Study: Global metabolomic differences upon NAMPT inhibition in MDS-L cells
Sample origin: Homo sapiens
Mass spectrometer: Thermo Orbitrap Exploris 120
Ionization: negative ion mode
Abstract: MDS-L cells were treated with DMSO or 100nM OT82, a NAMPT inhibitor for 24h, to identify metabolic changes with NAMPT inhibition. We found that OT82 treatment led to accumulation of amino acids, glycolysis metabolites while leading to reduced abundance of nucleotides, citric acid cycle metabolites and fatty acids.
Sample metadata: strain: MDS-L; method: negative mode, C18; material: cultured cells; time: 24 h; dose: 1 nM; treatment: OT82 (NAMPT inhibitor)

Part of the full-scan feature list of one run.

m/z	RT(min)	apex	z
798.045	0.83	2.6e5	-
787.988	0.83	2.4e5	-
635.962	0.83	2.4e5	-
895.998	0.83	2.4e5	-
860.995	0.83	2.4e5	-
837.957	0.83	2.2e5	-
843.016	0.83	2.0e5	-
768.522	0.83	1.8e5	-
858.011	0.83	1.7e5	-
922.975	0.83	1.6e5	-
765.985	0.83	1.5e5	-
948.981	0.83	1.5e5	-
679.010	0.83	1.4e5	-
892.004	0.83	1.4e5	-
891.527	0.83	1.3e5	-
568.965	0.83	1.2e5	-
561.981	0.83	1.1e5	-
429.023	0.83	1.1e5	-
822.484	0.83	9.5e4	-
599.962	0.83	9.1e4	-
828.990	0.83	3.0e5	2
404.998	0.83	2.9e5	-
865.029	0.83	2.8e5	-
623.982	0.83	2.6e5	-
758.967	0.83	2.4e5	-
822.961	0.83	2.3e5	1
899.013	0.83	2.0e5	-
754.005	0.83	1.9e5	-
546.962	0.83	1.8e5	-
697.957	0.83	1.8e5	-
587.476	0.83	1.8e5	-
773.495	0.83	1.5e5	-
833.485	0.83	1.5e5	-
594.961	0.83	1.5e5	-
851.005	0.83	1.4e5	-
778.934	0.83	1.2e5	-
718.467	0.83	1.2e5	-
508.985	0.83	1.2e5	-
601.979	0.83	1.1e5	-
769.006	0.83	9.9e4	-
